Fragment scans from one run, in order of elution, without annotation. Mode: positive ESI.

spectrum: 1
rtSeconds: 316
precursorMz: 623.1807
masses: [623.180, 401.069, 402.069, 386.084, 233.044, 593.153, 410.108, 386.050, 447.058, 409.091, 425.126, 373.092, 449.077, 616.178, 348.223, 320.107, 211.028, 297.040, 371.065, 267.712, 424.103, 329.080, 401.200, 399.764, 433.074, 224.141, 137.110, 358.051, 282.050, 320.057, 327.084, 337.236, 387.097, 433.261, 403.151, 416.084]
heights: [100, 35, 17, 11, 11, 11, 10, 10, 9, 9, 9, 9, 8, 8, 8, 8, 8, 7, 7, 7, 7, 7, 7, 7, 7, 6, 6, 6, 6, 6, 6, 6, 6, 6, 6, 6]

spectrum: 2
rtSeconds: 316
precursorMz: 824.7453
masses: [425.122, 395.075, 426.126, 410.100, 427.122, 623.177, 396.078]
heights: [100, 23, 17, 8, 3, 3, 3]

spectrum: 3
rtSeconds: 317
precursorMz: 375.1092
masses: [375.110, 345.061, 373.258, 327.049, 360.087, 302.041, 169.013, 197.009, 346.063, 330.038, 373.127, 342.069, 227.056, 331.044, 151.040, 329.062, 361.087, 312.023, 314.080, 325.069, 313.061, 328.052, 299.055, 287.046, 347.057, 149.062, 339.078, 261.095, 215.026, 256.066, 373.079, 194.946, 300.250, 166.023]
heights: [100, 35, 24, 16, 8, 6, 4, 4, 4, 4, 3, 2, 2, 2, 2, 2, 2, 2, 2, 1, 1, 1, 1, 1, 1, 1, 1, 1, 1, 1, 1, 1, 1, 1]

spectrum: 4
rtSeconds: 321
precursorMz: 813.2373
masses: [425.122, 426.125, 410.101, 395.074, 411.105, 427.083, 365.095, 427.134, 421.227, 375.172, 221.119, 425.194, 380.043, 468.985, 585.181, 720.151, 573.402, 685.632, 287.065, 133.976, 373.145, 409.220, 314.078, 616.700, 634.343, 242.110, 269.159, 546.996, 688.022, 766.325, 289.043, 629.375, 635.125, 811.411, 668.046, 351.266]
heights: [100, 19, 16, 12, 10, 8, 6, 5, 5, 4, 4, 4, 3, 3, 3, 3, 3, 3, 3, 3, 3, 3, 3, 3, 3, 2, 2, 2, 2, 2, 2, 2, 2, 2, 2, 2]

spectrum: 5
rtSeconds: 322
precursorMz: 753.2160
masses: [365.100, 366.102, 411.110, 335.055, 522.139, 407.231, 411.156, 425.118, 683.000, 109.099, 179.143, 576.557, 388.203, 457.009, 321.084, 751.428, 133.080, 183.111, 619.179, 451.258, 350.075, 367.126, 408.253, 269.191, 423.234, 321.247, 371.952, 701.930, 131.068, 154.118, 181.131, 281.091, 117.067, 269.148, 389.118, 526.060]
heights: [100, 34, 15, 9, 8, 8, 6, 6, 6, 6, 6, 6, 6, 6, 5, 5, 5, 5, 5, 5, 5, 5, 5, 5, 5, 4, 4, 4, 4, 4, 4, 4, 4, 4, 4, 4]

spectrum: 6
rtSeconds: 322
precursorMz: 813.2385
masses: [425.124, 426.123, 395.077, 410.098, 411.108, 396.080, 407.247, 427.083, 412.118, 427.123, 429.077, 365.103, 809.433, 221.080, 389.135, 133.101, 123.084, 149.095, 618.318, 415.263, 633.349, 549.006, 209.116, 326.141, 330.240, 316.160, 348.085, 217.062, 424.997, 557.145, 590.942, 673.938, 710.245, 161.097, 282.180, 396.254]
heights: [100, 23, 21, 20, 18, 12, 11, 10, 7, 7, 6, 6, 6, 5, 5, 5, 4, 4, 4, 4, 4, 4, 4, 4, 4, 4, 4, 4, 4, 4, 4, 4, 4, 3, 3, 3]

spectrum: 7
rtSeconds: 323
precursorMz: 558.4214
masses: [558.426, 175.130, 541.404, 117.087, 542.399, 291.221, 233.175, 556.240, 115.073, 176.138, 290.196, 434.283, 539.749, 458.162, 99.079, 525.052, 289.196, 222.938, 212.143, 374.170, 493.480, 205.155, 349.241, 541.237, 377.124, 429.961, 279.023, 497.344, 251.178, 293.222, 233.200, 308.971, 538.299, 278.943, 389.121, 433.120]
heights: [100, 81, 79, 67, 61, 48, 29, 22, 20, 19, 19, 19, 19, 19, 18, 18, 17, 16, 14, 14, 14, 14, 14, 14, 13, 13, 12, 12, 12, 12, 11, 11, 11, 11, 11, 11]

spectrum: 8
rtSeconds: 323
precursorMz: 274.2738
masses: [274.277, 272.114, 253.076, 88.950, 153.049, 133.099, 255.164, 212.037, 119.076, 271.042]
heights: [100, 17, 12, 11, 11, 11, 9, 8, 7, 6]

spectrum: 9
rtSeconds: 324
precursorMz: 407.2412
masses: [407.241, 405.225, 405.143, 375.111, 362.953, 330.312, 381.976, 373.105, 380.119, 384.062, 229.150, 402.066, 386.158, 130.046, 185.034, 187.974, 364.963, 374.094, 237.082, 281.089, 359.072, 366.170, 89.062, 258.928, 269.101, 355.096, 358.732, 387.082, 375.072, 347.158, 394.136, 247.014, 331.071, 335.035]
heights: [100, 7, 6, 5, 4, 3, 3, 2, 2, 2, 2, 2, 2, 2, 2, 2, 1, 1, 1, 1, 1, 1, 1, 1, 1, 1, 1, 1, 1, 1, 1, 1, 1, 1]

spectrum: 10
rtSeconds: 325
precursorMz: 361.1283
masses: [361.133, 191.070, 197.046, 359.222, 185.019, 151.072, 202.107, 198.054, 294.133, 164.010, 204.972, 293.073, 331.997, 182.002, 345.095, 151.145, 224.060, 197.022, 284.100, 136.014, 329.068, 182.029]
heights: [100, 36, 33, 16, 10, 9, 9, 9, 9, 8, 8, 8, 8, 7, 7, 6, 6, 5, 5, 5, 4, 4]

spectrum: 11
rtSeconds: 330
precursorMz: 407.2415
masses: [407.241, 375.091, 375.069, 137.031, 344.096, 342.178, 246.140, 317.142, 349.367, 405.128, 335.123, 343.155, 405.260, 185.032, 343.972, 381.021, 290.920, 297.053, 404.039, 347.103]
heights: [100, 24, 20, 14, 14, 12, 12, 12, 12, 12, 11, 10, 10, 10, 9, 9, 8, 8, 7, 5]

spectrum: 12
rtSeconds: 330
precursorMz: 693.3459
masses: [693.345, 455.134, 165.051, 440.132, 469.209, 425.085, 193.108, 492.603, 293.145, 603.102, 217.078, 413.240, 465.721, 321.251, 470.210, 477.196, 500.978, 542.492, 185.131, 222.248, 360.057, 467.176, 513.318, 565.127, 587.225, 241.089, 352.189, 355.198, 363.161, 177.007, 285.029, 333.167, 579.129, 211.135, 389.668, 455.033]
heights: [100, 52, 15, 14, 14, 12, 11, 11, 11, 10, 10, 10, 9, 9, 9, 9, 9, 9, 8, 8, 8, 8, 8, 8, 8, 8, 8, 8, 8, 7, 7, 7, 7, 7, 7, 7]

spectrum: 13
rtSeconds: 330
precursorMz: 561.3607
masses: [561.361, 535.116, 559.379, 456.133, 559.346, 363.143, 351.250, 263.044, 424.125, 133.088, 418.076, 313.125, 558.412, 117.086, 543.066, 559.232, 99.032, 199.101, 209.063, 536.112, 543.103, 137.056, 347.234, 435.238, 481.177, 177.031, 283.974, 287.098, 413.116, 433.155, 145.029, 521.172, 398.118, 457.006, 518.198, 121.103]
heights: [100, 7, 5, 5, 5, 4, 4, 4, 4, 4, 4, 3, 3, 3, 3, 3, 3, 3, 3, 3, 3, 3, 3, 3, 3, 3, 3, 3, 3, 3, 3, 3, 2, 2, 2, 2]

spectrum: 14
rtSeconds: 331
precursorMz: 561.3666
masses: [561.364, 517.197, 352.263, 505.069, 451.062, 366.276, 559.436, 338.186, 523.058, 172.096, 482.101, 543.257, 117.083, 349.234, 456.042, 118.091, 164.067, 429.287, 444.195, 81.064, 269.172, 542.375, 423.056, 426.883, 535.125, 368.248, 509.042, 302.066, 480.964, 502.064, 552.738, 559.169, 477.173, 478.985, 481.064, 523.192]
heights: [100, 6, 4, 4, 4, 3, 3, 3, 3, 3, 3, 3, 2, 2, 2, 2, 2, 2, 2, 2, 2, 2, 2, 2, 2, 2, 2, 2, 2, 2, 2, 2, 2, 2, 2, 2]

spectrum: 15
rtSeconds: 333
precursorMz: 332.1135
masses: [332.115, 272.084, 316.085, 228.067, 258.062, 149.017, 203.069, 299.090, 317.075, 215.076, 213.076, 302.069, 229.064, 271.081, 243.086, 274.092, 267.094, 145.100, 311.246, 330.230, 245.068, 325.137, 200.068, 300.080, 317.102, 318.098, 257.056, 274.769, 299.065]
heights: [100, 9, 9, 7, 7, 6, 6, 6, 6, 5, 5, 5, 4, 4, 4, 4, 4, 4, 4, 4, 3, 3, 3, 3, 3, 3, 3, 2, 2]

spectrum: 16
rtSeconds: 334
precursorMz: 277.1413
masses: [277.144, 158.988, 203.025, 150.072, 269.143, 189.163, 101.054, 255.072, 131.001, 200.984]
heights: [100, 14, 13, 13, 11, 11, 10, 9, 8, 8]

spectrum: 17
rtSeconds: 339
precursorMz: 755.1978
masses: [381.098, 395.111, 379.249, 396.115, 365.066, 397.091, 382.119, 441.118, 333.218, 380.250, 487.294, 752.531, 557.353, 373.014, 480.036, 527.278, 629.882, 133.070, 419.138, 423.483, 337.107, 715.025, 145.043, 404.063, 505.692, 547.293, 645.923, 335.213, 131.044, 137.098, 420.148, 235.954, 237.081, 413.113, 591.261, 109.094]
heights: [100, 52, 31, 26, 22, 16, 15, 14, 13, 12, 12, 11, 11, 10, 9, 9, 9, 9, 9, 9, 8, 8, 8, 8, 8, 8, 8, 8, 8, 8, 8, 7, 7, 7, 7, 7]

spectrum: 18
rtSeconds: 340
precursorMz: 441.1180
masses: [441.121, 411.078, 426.101, 427.097, 368.042, 375.109, 386.092, 173.129, 233.008, 372.069, 362.255, 390.042, 197.003, 241.176, 323.136, 366.947, 439.309, 436.482, 173.008, 145.087, 427.296, 82.936]
heights: [100, 14, 7, 7, 3, 3, 3, 3, 3, 3, 3, 3, 2, 2, 2, 2, 2, 2, 2, 1, 1, 1]

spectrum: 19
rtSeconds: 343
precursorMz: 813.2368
masses: [395.108, 396.114, 365.061, 441.082, 379.246, 409.262, 259.216, 166.131, 551.281, 415.048, 180.145, 253.174, 441.130, 723.392, 395.699, 634.639, 131.044, 442.136, 442.243, 349.072, 546.244, 413.164, 158.019, 282.098, 363.154, 608.938, 394.843, 395.771, 534.010, 798.496, 522.144, 323.140, 366.071, 568.197, 441.215, 667.001]
heights: [100, 39, 21, 11, 9, 8, 7, 7, 7, 7, 7, 7, 7, 7, 6, 6, 6, 6, 6, 6, 6, 6, 5, 5, 5, 5, 5, 5, 5, 5, 5, 5, 5, 5, 4, 4]

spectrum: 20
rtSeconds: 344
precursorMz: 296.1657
masses: [131.048, 135.078, 296.167, 166.120, 136.084, 132.054, 168.121, 103.048, 252.059, 222.903, 120.055, 207.115, 174.068, 90.972, 145.099, 164.098, 192.047, 131.008, 248.940]
heights: [100, 99, 98, 29, 14, 8, 6, 6, 5, 5, 5, 5, 4, 4, 4, 3, 3, 2, 2]

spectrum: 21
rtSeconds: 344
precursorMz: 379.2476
masses: [379.246, 363.723, 255.033, 145.014, 109.028, 198.981, 266.022, 275.200, 325.371, 377.122, 250.946, 377.154, 329.115, 259.100, 316.088, 192.070, 362.083, 377.214]
heights: [100, 14, 12, 11, 10, 9, 9, 8, 8, 8, 8, 7, 6, 6, 6, 6, 5, 4]

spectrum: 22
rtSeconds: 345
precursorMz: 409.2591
masses: [409.257, 233.979, 187.124, 199.036, 262.106, 345.076, 363.071, 318.115, 353.937, 351.212, 289.007, 304.059, 358.869, 225.147, 262.166, 307.295, 215.056, 274.103, 228.862]
heights: [100, 14, 13, 11, 11, 10, 10, 9, 8, 8, 7, 7, 7, 7, 6, 6, 6, 5, 4]

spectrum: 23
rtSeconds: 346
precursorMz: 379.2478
masses: [379.246, 377.235, 175.107, 268.937, 151.074, 203.005, 302.894, 351.195, 327.101, 116.979, 132.985, 298.071, 315.079, 355.102]
heights: [100, 17, 13, 12, 11, 10, 10, 9, 9, 8, 8, 7, 5, 5]

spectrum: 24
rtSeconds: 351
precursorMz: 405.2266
masses: [405.226, 403.140, 373.092, 197.026, 299.114, 202.952, 301.133, 333.195, 388.118, 374.105, 189.029, 267.136, 345.135, 358.069, 242.088, 252.089, 326.092, 403.259, 83.046, 226.056, 250.118, 308.026, 89.054, 296.203, 327.344, 345.103, 232.969, 284.033, 328.090, 329.069, 265.060, 355.105, 312.084, 211.023, 262.005, 369.096]
heights: [100, 20, 13, 9, 8, 7, 7, 7, 7, 6, 6, 6, 6, 5, 5, 5, 5, 5, 5, 5, 5, 5, 5, 4, 4, 4, 4, 4, 4, 4, 4, 4, 4, 4, 4, 4]

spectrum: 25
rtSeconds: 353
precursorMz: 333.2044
masses: [333.209, 268.184, 149.060, 165.053, 236.151, 331.110, 322.956, 228.927]
heights: [100, 11, 11, 10, 9, 7, 6, 5]

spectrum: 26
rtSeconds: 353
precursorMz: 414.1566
masses: [317.090, 316.083, 302.065, 301.059, 414.156, 231.053, 259.044, 89.055, 313.039, 395.288, 258.045, 274.039, 388.169, 245.030, 149.007, 147.068, 207.054, 214.000, 282.036, 275.081, 315.122, 243.168, 286.029, 318.089, 274.078, 297.059, 210.142, 228.055, 381.205, 285.033, 345.058, 346.883, 289.090, 301.742, 327.190, 389.090]
heights: [100, 88, 81, 26, 25, 25, 22, 15, 14, 14, 13, 12, 12, 12, 12, 11, 11, 11, 11, 10, 10, 10, 10, 10, 9, 9, 8, 8, 8, 8, 8, 8, 7, 7, 7, 7]

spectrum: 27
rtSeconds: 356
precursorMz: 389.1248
masses: [389.127, 359.076, 356.092, 331.080, 343.084, 313.076, 341.023, 205.182, 122.020, 318.209, 237.930, 327.081, 328.091, 387.217, 327.044, 347.161, 177.026, 332.061, 244.077, 271.118, 374.106, 156.924, 341.064, 375.909, 95.080, 167.024, 183.024, 217.064, 268.047, 323.148, 328.111, 120.079, 275.081, 325.087, 325.191, 329.094]
heights: [100, 12, 10, 6, 4, 4, 3, 3, 3, 3, 3, 3, 3, 3, 3, 3, 3, 3, 2, 2, 2, 2, 2, 2, 2, 2, 2, 2, 2, 2, 2, 2, 2, 2, 2, 2]

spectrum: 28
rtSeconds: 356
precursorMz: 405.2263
masses: [405.224, 375.072, 357.063, 273.081, 403.126, 403.149, 203.038, 389.129, 342.033, 211.026, 278.803, 391.098, 348.076, 402.728, 261.098, 329.063, 203.176, 232.126, 233.113, 275.200, 165.044, 175.044, 177.106, 347.066, 361.089, 175.133, 289.025, 334.059, 403.266, 95.082, 276.071, 281.075, 346.110, 317.067, 373.082, 203.110]
heights: [100, 12, 10, 9, 9, 8, 7, 7, 7, 6, 6, 5, 5, 5, 5, 5, 4, 4, 4, 4, 4, 4, 4, 4, 4, 4, 4, 4, 4, 4, 4, 4, 4, 4, 4, 3]

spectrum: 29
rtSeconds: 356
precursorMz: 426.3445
masses: [329.067, 409.323, 330.075, 117.091, 426.346, 316.055, 331.081, 330.113, 351.272, 255.031, 152.014, 159.110, 233.172, 176.138, 286.046, 303.080, 135.032, 301.097, 304.165, 175.112, 237.189, 81.059, 285.072, 121.062, 148.992, 334.856, 369.143, 199.027, 313.077, 217.187, 226.948, 273.135, 424.395, 267.090, 327.844, 277.140]
heights: [100, 86, 81, 53, 37, 33, 27, 17, 17, 16, 15, 15, 15, 12, 12, 12, 12, 12, 12, 11, 11, 11, 11, 11, 11, 11, 11, 10, 10, 10, 10, 10, 10, 9, 9, 9]

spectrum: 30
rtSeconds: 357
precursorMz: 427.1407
masses: [330.078, 301.068, 329.062, 316.058, 427.138, 117.089, 409.325, 331.068, 286.048, 397.836, 301.044, 369.183, 416.063, 160.141, 425.252, 266.145, 213.023, 297.152, 313.065, 99.072, 156.034, 175.115, 81.064, 175.136, 271.055, 424.844, 188.033, 298.034, 410.313, 101.090, 329.900, 297.039, 329.181, 148.959, 409.288]
heights: [100, 31, 31, 25, 25, 25, 24, 16, 13, 13, 13, 12, 12, 11, 11, 10, 10, 9, 9, 8, 8, 8, 8, 8, 7, 7, 7, 7, 7, 7, 7, 6, 5, 5, 5]

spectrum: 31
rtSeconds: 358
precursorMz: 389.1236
masses: [389.128, 359.081, 313.072, 356.081, 295.171, 370.025, 228.986, 281.990, 374.103, 319.134, 335.215, 165.051, 271.118, 309.035, 337.182, 367.677, 370.123, 297.083, 287.118, 307.189, 367.077, 253.076, 337.251, 373.088, 197.004, 247.079, 151.027, 300.961, 374.298, 331.089, 349.173, 356.115, 369.667, 371.234, 244.052, 284.025]
heights: [100, 16, 16, 12, 11, 11, 11, 11, 11, 10, 10, 9, 9, 9, 9, 8, 8, 8, 7, 7, 7, 7, 7, 7, 6, 6, 6, 6, 6, 5, 5, 5, 5, 5, 5, 5]

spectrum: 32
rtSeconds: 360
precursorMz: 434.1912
masses: [434.189, 299.116, 322.121, 331.126, 263.112, 281.101, 432.163, 432.190, 199.024, 201.079, 215.065, 250.090, 147.110, 369.011, 161.001, 167.126, 354.082, 209.977, 342.957, 297.156, 264.085, 414.151, 431.292, 255.154, 326.927, 133.078, 217.052, 365.164, 282.098, 415.259, 401.223]
heights: [100, 32, 18, 16, 15, 14, 14, 14, 13, 12, 12, 12, 12, 12, 11, 11, 11, 10, 9, 9, 8, 8, 8, 7, 6, 6, 6, 6, 5, 5, 5]

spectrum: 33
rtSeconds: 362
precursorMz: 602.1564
masses: [389.126, 390.130, 359.079, 465.075, 599.307, 341.068, 406.084, 547.288, 259.227, 596.137, 376.079, 293.008, 89.057, 342.094, 391.129, 398.204, 501.153, 115.072, 599.642, 512.681, 233.183, 391.099, 482.130, 548.222, 130.997, 241.068, 374.177, 412.127, 447.070, 461.548, 464.292, 539.157, 553.310, 558.600, 211.131, 315.051]
heights: [100, 36, 12, 11, 11, 10, 10, 9, 9, 9, 8, 8, 7, 7, 7, 7, 7, 7, 7, 7, 6, 6, 6, 6, 6, 6, 6, 6, 6, 6, 6, 6, 5, 5, 5, 5]

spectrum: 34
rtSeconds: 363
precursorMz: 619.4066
masses: [619.405, 617.060, 617.390, 411.091, 175.136, 617.173, 239.143, 251.122, 291.188, 381.178, 390.735, 473.291, 501.069, 506.212, 153.948, 267.155, 117.089, 125.994, 233.047, 599.490, 165.124, 423.229, 438.236, 447.107, 462.032, 485.088, 508.164, 272.129, 414.032, 560.016, 605.352, 616.478, 278.220, 380.184, 462.297, 546.099]
heights: [100, 7, 5, 4, 4, 4, 4, 4, 4, 4, 3, 3, 3, 3, 3, 3, 3, 3, 3, 3, 3, 3, 3, 3, 3, 3, 3, 3, 3, 3, 3, 3, 3, 3, 3, 3]

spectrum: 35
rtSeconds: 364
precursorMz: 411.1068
masses: [411.108, 119.082, 234.041, 409.216, 294.152, 381.055, 263.061, 242.051, 409.031, 256.170, 199.060, 285.140, 159.135, 365.150, 409.272, 338.920]
heights: [100, 17, 11, 10, 10, 8, 7, 7, 7, 6, 6, 6, 5, 5, 5, 4]

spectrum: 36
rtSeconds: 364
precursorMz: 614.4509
masses: [614.444, 233.187, 286.968, 175.129, 508.140, 523.647, 289.199, 483.136, 275.207, 215.014, 597.367, 421.093, 498.288, 499.143, 516.400, 222.087, 310.987, 359.075, 515.709, 118.091, 288.920, 466.352, 519.968, 524.300, 382.267, 577.126, 480.057, 575.074, 407.298, 444.016, 496.278, 498.152, 540.009, 449.213, 462.009]
heights: [100, 30, 25, 24, 22, 22, 21, 20, 19, 16, 16, 16, 16, 16, 16, 15, 15, 15, 15, 13, 13, 13, 13, 13, 13, 13, 12, 12, 10, 10, 10, 10, 10, 9, 9]

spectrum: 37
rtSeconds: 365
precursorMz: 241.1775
masses: [81.026, 153.086, 139.071, 183.128, 142.057, 142.070, 109.095, 183.108, 211.132, 140.074, 160.071, 195.113, 151.071, 128.077, 163.146, 171.118, 213.992, 211.115, 207.070, 141.956]
heights: [100, 36, 22, 12, 8, 7, 7, 6, 5, 5, 5, 5, 4, 4, 3, 3, 3, 3, 3, 2]

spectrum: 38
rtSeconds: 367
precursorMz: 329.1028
masses: [329.104, 268.077, 314.078, 296.067, 297.077, 242.061, 313.059, 201.038, 284.075, 130.999, 154.032, 279.149, 186.038, 240.083, 299.777, 119.082, 215.025, 287.969, 283.880, 314.031, 184.086, 296.250, 235.051, 312.934, 242.028, 285.059, 282.053, 285.028, 317.302, 135.043]
heights: [100, 23, 19, 14, 10, 9, 7, 7, 7, 5, 5, 5, 4, 4, 4, 4, 4, 4, 4, 4, 4, 4, 3, 3, 3, 3, 2, 2, 2, 2]

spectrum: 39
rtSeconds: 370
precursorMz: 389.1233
masses: [389.122, 359.078, 356.089, 374.102, 313.065, 355.077, 223.137, 360.079, 315.040, 163.074, 351.957, 318.080, 342.093, 93.064, 212.873, 238.092, 154.930, 333.179, 301.036, 332.079, 384.667, 289.068, 271.051, 361.078, 372.140, 80.945, 209.153, 283.103, 286.079, 121.062, 173.133, 189.047, 202.105, 284.067, 385.013, 331.088]
heights: [100, 20, 10, 9, 9, 8, 8, 8, 7, 7, 6, 6, 6, 6, 6, 6, 6, 6, 6, 6, 6, 5, 5, 5, 5, 5, 5, 5, 5, 4, 4, 4, 4, 4, 4, 4]

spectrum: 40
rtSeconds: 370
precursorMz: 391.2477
masses: [391.247, 389.124, 341.068, 331.083, 373.081, 298.071, 357.085, 359.066, 215.031, 335.115, 177.052, 148.996, 389.022, 374.106, 374.690, 197.011, 238.891, 290.945, 315.046, 247.082, 356.075, 184.001, 205.084, 268.922, 169.009, 235.060, 257.125, 300.833, 313.071, 286.073, 351.078, 388.290, 329.707, 356.102, 386.467, 303.057]
heights: [100, 44, 9, 7, 7, 5, 5, 5, 5, 4, 4, 3, 3, 3, 3, 3, 3, 3, 3, 3, 3, 3, 3, 3, 2, 2, 2, 2, 2, 2, 2, 2, 2, 2, 2, 1]

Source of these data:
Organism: Citrus sinensis
Instrument: maXis 4G
Run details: material: leaf; extract: ethanol (100%)
Study: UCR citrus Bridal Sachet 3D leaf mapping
